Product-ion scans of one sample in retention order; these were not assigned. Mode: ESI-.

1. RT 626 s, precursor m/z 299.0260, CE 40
71.949,3.7|72.940,3.5|79.957,12.4|85.104,3.6|94.925,5.1|98.955,5.8|149.010,5.6|150.988,26.7|152.969,6.5|154.994,5.5|208.978,7.5|218.989,5.9|238.995,5.8|253.253,57.9|266.964,20.0|278.991,12.5|282.995,66.8|299.026,100.0

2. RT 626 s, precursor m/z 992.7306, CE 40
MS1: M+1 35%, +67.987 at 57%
217.088,47.7|217.109,61.4|217.131,32.0|253.309,16.8|255.237,46.5|300.985,100.0|301.038,26.1|321.915,16.5|415.982,23.1|710.680,18.4|714.520,63.1

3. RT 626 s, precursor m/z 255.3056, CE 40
217.085,100.0

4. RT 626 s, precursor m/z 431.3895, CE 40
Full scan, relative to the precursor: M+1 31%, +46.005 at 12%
81.033,1.5|122.038,0.7|214.173,4.7|300.968,0.6|301.009,0.8|387.407,0.8|389.380,4.8|431.390,100.0

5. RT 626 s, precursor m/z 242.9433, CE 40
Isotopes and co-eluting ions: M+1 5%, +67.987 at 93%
118.965,16.4|146.960,75.5|160.978,3.4|174.930,1.7|174.955,100.0|194.989,2.0|202.995,2.9|220.830,1.1|223.002,1.6

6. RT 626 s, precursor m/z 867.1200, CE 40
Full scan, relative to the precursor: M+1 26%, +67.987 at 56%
69.992,11.7|87.925,13.1|199.107,15.8|300.980,100.0|437.811,12.6|711.005,26.5

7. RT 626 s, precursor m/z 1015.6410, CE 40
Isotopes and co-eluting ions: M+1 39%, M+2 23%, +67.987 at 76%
111.119,7.7|112.986,8.1|122.125,6.5|214.749,100.0|255.237,30.7|301.006,16.3|323.225,20.6|533.461,9.5|667.350,7.2|892.770,9.6

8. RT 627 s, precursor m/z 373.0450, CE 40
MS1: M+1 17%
50.919,5.7|171.045,7.8|204.201,7.7|208.976,32.7|225.007,47.3|260.109,7.4|264.955,7.6|282.999,8.3|286.054,8.1|301.007,29.3|312.994,8.1|340.035,8.2|357.014,100.0|358.997,9.4

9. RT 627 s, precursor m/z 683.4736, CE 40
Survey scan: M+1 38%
51.930,51.7|108.124,58.2|300.960,100.0|301.013,96.4

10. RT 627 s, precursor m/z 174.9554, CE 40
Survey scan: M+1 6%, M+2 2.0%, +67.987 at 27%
102.970,1.4|118.965,30.9|132.981,1.2|146.960,100.0|146.988,1.3|154.992,1.2|160.976,6.8|174.955,17.2

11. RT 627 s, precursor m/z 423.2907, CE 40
78.959,10.4|94.902,2.9|107.904,3.4|110.985,3.8|152.996,5.6|158.981,5.8|165.057,9.5|202.064,5.0|203.071,32.1|217.088,4.7|218.095,75.0|240.012,3.0|255.233,42.1|300.982,34.2|350.677,3.3|355.322,51.8|423.297,100.0

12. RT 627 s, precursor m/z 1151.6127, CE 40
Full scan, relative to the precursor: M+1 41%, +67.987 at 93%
94.974,10.0|154.971,9.4|158.949,9.8|221.849,9.8|255.236,20.7|300.999,100.0|338.760,10.2|534.012,10.9|711.429,29.4

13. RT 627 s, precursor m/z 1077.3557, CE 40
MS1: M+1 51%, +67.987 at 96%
83.891,19.2|112.985,26.3|126.167,19.2|300.999,100.0|318.900,20.3|577.339,21.8|706.380,19.2

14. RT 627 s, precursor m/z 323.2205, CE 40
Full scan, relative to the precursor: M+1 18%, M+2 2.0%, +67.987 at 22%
214.098,5.9|214.124,1.6|255.233,100.0|300.994,2.1|323.221,63.7

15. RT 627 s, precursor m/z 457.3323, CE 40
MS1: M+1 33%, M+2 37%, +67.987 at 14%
109.066,19.0|110.975,23.2|112.849,12.1|159.122,11.4|300.965,35.4|301.010,62.5|357.324,19.0|385.354,13.7|397.318,34.4|413.342,81.2|429.344,18.2|457.336,100.0

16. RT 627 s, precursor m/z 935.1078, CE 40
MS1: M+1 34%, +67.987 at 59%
113.155,14.3|130.862,12.4|170.053,13.3|300.976,100.0|301.018,31.2|709.726,40.7

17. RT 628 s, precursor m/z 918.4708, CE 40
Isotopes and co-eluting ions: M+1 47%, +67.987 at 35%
300.995,100.0|710.084,21.0|710.213,24.4|745.582,15.7

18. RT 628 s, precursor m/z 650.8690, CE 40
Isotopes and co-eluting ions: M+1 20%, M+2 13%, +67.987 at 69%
54.770,11.8|62.397,17.8|82.825,10.9|83.882,10.1|180.257,11.6|215.709,30.9|215.734,100.0|300.985,39.8|306.672,12.9

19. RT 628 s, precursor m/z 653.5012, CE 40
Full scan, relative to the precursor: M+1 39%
139.931,16.7|228.255,13.9|278.770,13.9|300.965,46.2|301.007,100.0|329.999,18.1|476.511,16.4

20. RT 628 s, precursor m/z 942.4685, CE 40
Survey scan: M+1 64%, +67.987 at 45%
107.948,13.3|107.956,13.6|111.871,14.4|196.212,14.9|301.003,100.0|710.301,37.9|742.124,15.7|871.879,15.5

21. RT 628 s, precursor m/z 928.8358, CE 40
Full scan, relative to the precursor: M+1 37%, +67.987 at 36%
110.883,42.1|242.921,40.6|300.900,40.4|300.966,100.0|301.018,91.7|310.281,48.2

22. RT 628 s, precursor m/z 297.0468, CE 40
79.015,5.6|92.927,13.9|132.982,14.0|142.052,7.4|149.009,59.6|160.977,20.6|228.968,6.6|228.990,12.9|256.984,12.2|264.989,21.6|276.993,12.6|281.018,12.9|297.047,100.0

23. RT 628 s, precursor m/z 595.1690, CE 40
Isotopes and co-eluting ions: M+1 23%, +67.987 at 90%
112.985,100.0|152.996,3.2|159.066,1.6|180.973,14.0|248.961,14.1|255.233,50.6|259.967,1.5|300.979,6.9|323.221,40.7|391.209,12.4|459.204,11.7

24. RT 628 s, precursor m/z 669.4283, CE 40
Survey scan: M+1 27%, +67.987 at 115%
78.958,19.2|112.986,17.9|152.996,15.1|255.233,100.0|300.967,28.2|301.009,57.8|323.219,66.3|373.116,13.5|391.230,20.6

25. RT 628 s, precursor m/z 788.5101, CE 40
177.092,12.2|182.208,11.5|204.870,11.6|216.124,100.0|238.778,9.9|301.008,22.1|451.762,10.9|559.386,12.9

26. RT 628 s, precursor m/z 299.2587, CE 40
79.957,24.4|98.955,7.6|149.010,6.8|150.990,23.9|160.819,6.2|161.866,6.4|215.999,5.9|216.067,5.1|216.108,23.4|238.995,9.9|253.255,48.5|259.002,7.7|266.968,23.6|277.023,6.2|278.989,18.3|282.995,63.7|299.259,100.0

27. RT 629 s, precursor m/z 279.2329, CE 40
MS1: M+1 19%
218.990,0.7|238.995,0.7|259.003,1.2|279.233,100.0

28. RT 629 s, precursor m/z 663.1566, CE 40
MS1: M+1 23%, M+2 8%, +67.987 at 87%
78.002,9.0|112.985,72.9|151.866,11.1|180.974,15.3|205.973,9.8|214.759,100.0|239.766,12.0|248.964,15.6|255.233,44.2|283.750,11.0|301.005,26.0|323.221,15.2|391.151,9.7|459.204,18.7

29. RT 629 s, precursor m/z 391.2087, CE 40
78.958,2.1|112.985,3.1|123.044,3.0|152.995,16.6|255.169,1.1|255.233,100.0|301.000,1.6|323.220,4.7

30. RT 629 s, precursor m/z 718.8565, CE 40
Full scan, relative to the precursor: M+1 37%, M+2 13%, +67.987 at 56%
78.958,26.9|143.141,25.4|263.861,25.7|300.967,70.3|301.009,100.0|493.744,27.5|591.220,23.5|711.091,57.0

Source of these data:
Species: Triticum aestivum
Mass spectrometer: Thermo Q Exactive HF-X Orbitrap
Study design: Two high-quality wheat cultivars with different processing quality were compared by untargeted metabolomics of mature grains. The design compares cultivar ZM7698 with ZM22 (the control), with six replicates each, in positive and negative ionisation modes.
Preparation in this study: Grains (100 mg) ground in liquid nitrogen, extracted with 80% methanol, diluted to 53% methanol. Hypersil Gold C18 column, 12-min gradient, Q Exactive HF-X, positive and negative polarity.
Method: negative polarity, C18
Extract: 80% methanol
Strain: Zhengmai 7698
Material: grain
Data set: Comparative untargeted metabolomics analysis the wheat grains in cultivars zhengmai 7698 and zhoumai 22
